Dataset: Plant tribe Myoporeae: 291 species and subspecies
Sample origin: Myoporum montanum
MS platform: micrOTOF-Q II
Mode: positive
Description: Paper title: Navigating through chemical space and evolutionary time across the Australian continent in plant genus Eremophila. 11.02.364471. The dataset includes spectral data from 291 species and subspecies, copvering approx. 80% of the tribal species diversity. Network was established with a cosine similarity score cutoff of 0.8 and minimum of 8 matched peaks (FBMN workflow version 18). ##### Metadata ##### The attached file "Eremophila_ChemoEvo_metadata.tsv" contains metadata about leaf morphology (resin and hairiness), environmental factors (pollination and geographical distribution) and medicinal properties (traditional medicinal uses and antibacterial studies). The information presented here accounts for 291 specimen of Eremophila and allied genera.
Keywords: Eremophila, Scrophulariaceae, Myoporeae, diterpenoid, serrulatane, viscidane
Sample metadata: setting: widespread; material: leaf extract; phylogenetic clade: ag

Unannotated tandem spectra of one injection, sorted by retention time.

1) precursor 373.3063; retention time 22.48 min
#mz	INTENSITY
69.035	5
70.034	5
85.067	11
86.067	5
113.058	12
127.075	8
141.126	100
142.132	11
169.124	31
170.126	9
190.184	5

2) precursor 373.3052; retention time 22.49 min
#mz	INTENSITY
69.033	11
69.068	4
70.035	7
85.065	34
127.075	4
127.113	5
141.128	100
142.127	12
169.122	61
170.123	7
171.142	5
189.162	9

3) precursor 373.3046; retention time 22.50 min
#mz	INTENSITY
69.037	4
85.064	32
127.110	6
141.128	100
142.133	8
169.123	44
170.132	5
292.196	4

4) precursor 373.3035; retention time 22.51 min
#mz	INTENSITY
57.072	5
67.053	5
69.036	7
85.064	40
95.087	6
113.059	10
127.076	4
127.116	5
141.128	100
142.129	22
169.123	65
170.123	9
189.166	5

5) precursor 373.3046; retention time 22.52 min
#mz	INTENSITY
69.033	10
85.064	30
113.060	6
127.110	4
141.127	100
142.132	13
169.122	54
170.128	7

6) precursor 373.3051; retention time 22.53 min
#mz	INTENSITY
69.036	9
85.065	29
141.127	100
142.130	15
169.121	57
170.125	7
189.161	6

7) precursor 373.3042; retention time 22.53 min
#mz	INTENSITY
69.036	5
85.065	22
127.109	6
141.127	100
142.131	13
169.123	62
170.126	5

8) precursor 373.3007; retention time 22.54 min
#mz	INTENSITY
69.034	11
81.067	4
85.065	29
113.061	8
127.073	5
127.114	7
141.127	100
142.128	6
169.124	52
170.126	9
189.161	6

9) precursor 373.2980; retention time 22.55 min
#mz	INTENSITY
69.033	4
85.066	21
113.059	4
127.110	6
141.127	100
142.131	6
169.122	34
170.127	5

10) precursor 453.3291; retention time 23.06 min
#mz	INTENSITY
81.068	9
85.065	26
95.084	15
105.067	8
107.099	8
109.098	15
119.086	10
133.101	10
137.132	11
147.083	10
147.119	24
161.142	10
189.164	10
201.160	10
203.179	100
204.182	18
335.240	14
336.241	11

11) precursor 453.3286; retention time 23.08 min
#mz	INTENSITY
81.068	10
85.064	38
95.084	12
105.070	14
109.103	9
119.084	9
121.100	10
137.132	14
147.077	12
147.117	32
149.130	8
189.165	8
201.161	11
203.178	100
204.179	19
335.242	22
435.307	7
453.335	10

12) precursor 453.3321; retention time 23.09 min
#mz	INTENSITY
85.064	30
95.012	11
105.068	15
107.086	9
109.101	18
119.086	12
133.102	11
147.119	38
149.134	9
189.162	11
201.162	10
203.180	100
204.182	13
335.251	15
336.230	11
351.262	10
435.307	10
453.334	12

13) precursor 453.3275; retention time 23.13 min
#mz	INTENSITY
85.065	16
95.016	6
95.083	7
105.067	7
107.083	7
109.098	10
121.103	6
123.117	6
133.098	8
141.127	9
147.117	27
161.134	7
201.162	20
203.178	100
204.184	10
297.182	5
335.238	13
435.328	7

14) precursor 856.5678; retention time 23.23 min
#mz	INTENSITY
398.252	29
439.277	88
440.294	29
827.590	100
828.568	66
828.643	41
828.809	21

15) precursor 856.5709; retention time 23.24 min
#mz	INTENSITY
439.286	24
440.274	9
441.349	6
475.347	6
508.594	7
827.602	20
828.591	24
856.576	100

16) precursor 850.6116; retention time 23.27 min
#mz	INTENSITY
137.131	10
165.140	6
183.138	6
237.113	5
631.408	5
631.448	8
632.440	6
649.450	21
650.438	16
650.516	10
667.470	11
787.588	20
788.594	18
805.568	10
805.626	9
815.560	12
816.581	10
850.609	100

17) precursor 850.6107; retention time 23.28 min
#mz	INTENSITY
137.135	9
165.122	7
183.136	9
434.324	6
649.442	24
650.437	18
667.478	12
703.543	8
769.567	10
771.537	5
787.594	29
788.597	13
805.573	14
806.574	6
815.598	12
816.605	6
833.602	8
850.617	100

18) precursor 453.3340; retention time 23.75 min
#mz	INTENSITY
81.068	18
85.063	36
91.050	6
95.011	7
95.087	11
107.088	8
123.115	12
141.131	11
147.118	21
161.129	8
189.142	6
203.178	100
204.182	19
205.179	8
219.176	7
257.245	7
407.360	6
435.326	8

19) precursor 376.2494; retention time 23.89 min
#mz	INTENSITY
57.076	62
209.126	49
292.207	92
292.283	46
293.204	59
302.191	100
302.241	64

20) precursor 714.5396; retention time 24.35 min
#mz	INTENSITY
95.083	7
233.219	9
245.245	10
250.284	7
262.252	43
263.253	8
272.266	8
504.476	8
516.474	65
517.496	14
518.495	12
534.484	100
535.489	26
535.572	12
696.530	66
696.600	34
697.537	52
698.548	11

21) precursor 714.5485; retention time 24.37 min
#mz	INTENSITY
79.069	8
262.254	44
263.264	15
273.187	7
504.469	7
516.477	68
517.477	33
517.766	7
518.485	15
533.207	5
534.485	100
535.490	46
696.536	72
697.545	31
698.535	9

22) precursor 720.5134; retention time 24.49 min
#mz	INTENSITY
85.066	7
137.135	11
165.186	5
183.134	7
185.090	5
231.175	14
284.198	6
338.250	5
435.327	5
503.370	6
511.337	5
667.470	9
685.477	16
686.484	7
703.488	100
704.492	60
705.491	16
706.517	6

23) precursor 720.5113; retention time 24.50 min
#mz	INTENSITY
137.141	6
155.144	12
165.114	6
201.167	5
231.175	5
299.175	4
453.370	4
529.351	5
601.406	6
667.463	5
668.484	4
685.489	18
685.552	9
686.476	10
703.485	100
704.497	38
705.503	8
705.575	7

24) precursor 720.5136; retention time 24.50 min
#mz	INTENSITY
85.065	7
137.132	9
155.141	10
165.125	6
183.137	7
363.343	4
435.319	8
601.430	4
667.468	7
685.481	16
685.572	7
686.486	13
686.564	11
703.492	100
704.500	28
705.527	5

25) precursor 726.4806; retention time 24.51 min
#mz	INTENSITY
235.169	11
726.479	100

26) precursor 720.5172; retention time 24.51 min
#mz	INTENSITY
85.064	4
137.131	8
155.147	20
249.149	5
435.320	4
601.404	9
665.397	4
667.475	11
668.484	8
685.511	21
686.502	6
703.493	100
704.499	51
705.491	12

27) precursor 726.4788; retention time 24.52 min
#mz	INTENSITY
91.656	8
726.475	100

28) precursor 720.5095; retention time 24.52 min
#mz	INTENSITY
137.131	7
155.142	6
183.139	5
231.170	6
529.315	5
601.433	6
667.468	8
668.471	5
685.463	17
686.482	9
703.486	100
703.703	5
704.486	46
704.652	7
705.495	15

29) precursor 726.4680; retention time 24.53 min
#mz	INTENSITY
81.077	5
204.171	5
726.478	100

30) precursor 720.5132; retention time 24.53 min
#mz	INTENSITY
137.130	6
155.141	12
183.142	10
249.146	5
435.323	5
583.407	5
601.414	6
667.453	9
668.455	5
685.480	17
686.477	9
687.477	7
703.492	100
703.764	6
704.494	60
705.496	13
705.599	9
706.501	6
